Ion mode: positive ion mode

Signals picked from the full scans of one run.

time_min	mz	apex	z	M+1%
17.82	1039.507	6.1e2	1	56
17.82	252.858	5.9e2	-	-
17.82	112.017	5.1e2	-	-
17.82	659.359	5.1e2	1	36
17.82	138.977	4.8e2	-	-
17.82	101.509	2.8e2	-	-
17.82	1141.429	2.7e2	-	-
17.82	295.881	2.6e2	-	-
17.82	549.205	2.6e2	-	-
17.82	101.012	2.2e2	-	-
17.82	1042.505	2.1e2	-	-
17.82	548.207	2.1e2	2	83
17.82	335.150	1.9e2	-	-
17.82	394.736	1.8e2	-	-
17.82	525.207	1.6e2	-	-
17.82	400.785	1.6e2	-	-
17.82	526.205	1.5e2	2	80
17.83	145.953	7.6e2	-	-
17.83	101.967	4.6e2	-	-
17.83	114.959	2.1e2	-	-
17.83	273.893	1.4e2	-	-
17.83	117.960	4.4e2	1	13
17.83	182.961	4.3e2	-	-
17.83	100.013	2.1e2	-	-
17.83	133.977	2.1e2	-	-
17.83	103.960	1.6e2	-	-
17.83	267.897	1.5e2	-	-
17.85	137.965	2.4e2	-	-
17.85	223.987	1.5e2	-	-
17.86	154.967	4.1e2	-	-
17.86	178.991	1.7e2	-	-
17.87	140.951	4.7e2	-	-
17.87	125.965	2.2e2	-	-
17.87	108.963	1.4e2	-	-
17.88	176.954	1.6e2	-	-
17.89	133.930	3.2e2	-	-
17.89	131.931	3.2e2	-	-
17.89	174.956	2.5e2	-	-
17.89	135.928	1.7e2	-	-
17.89	172.959	1.9e2	-	-
17.96	182.975	3.0e2	-	-
17.97	186.966	2.1e2	-	-
18.00	258.879	1.7e2	-	-
18.00	113.958	8.9e2	-	-
18.00	246.860	3.8e2	1	11
18.00	111.970	1.5e2	-	-
18.01	114.965	1.6e2	-	-
18.03	186.963	2.0e2	-	-
18.03	142.963	1.5e2	-	-
18.05	258.875	2.1e2	-	-
18.05	287.886	2.6e2	-	-
18.05	182.980	2.2e2	-	-
18.12	186.957	2.1e2	-	-
18.13	259.855	1.7e2	-	-
18.20	186.959	2.0e2	-	-
18.24	258.872	1.4e2	-	-
18.37	186.957	2.1e2	-	-
18.45	186.965	2.3e2	-	-
18.80	186.967	2.1e2	-	-
18.91	186.967	1.9e2	-	-
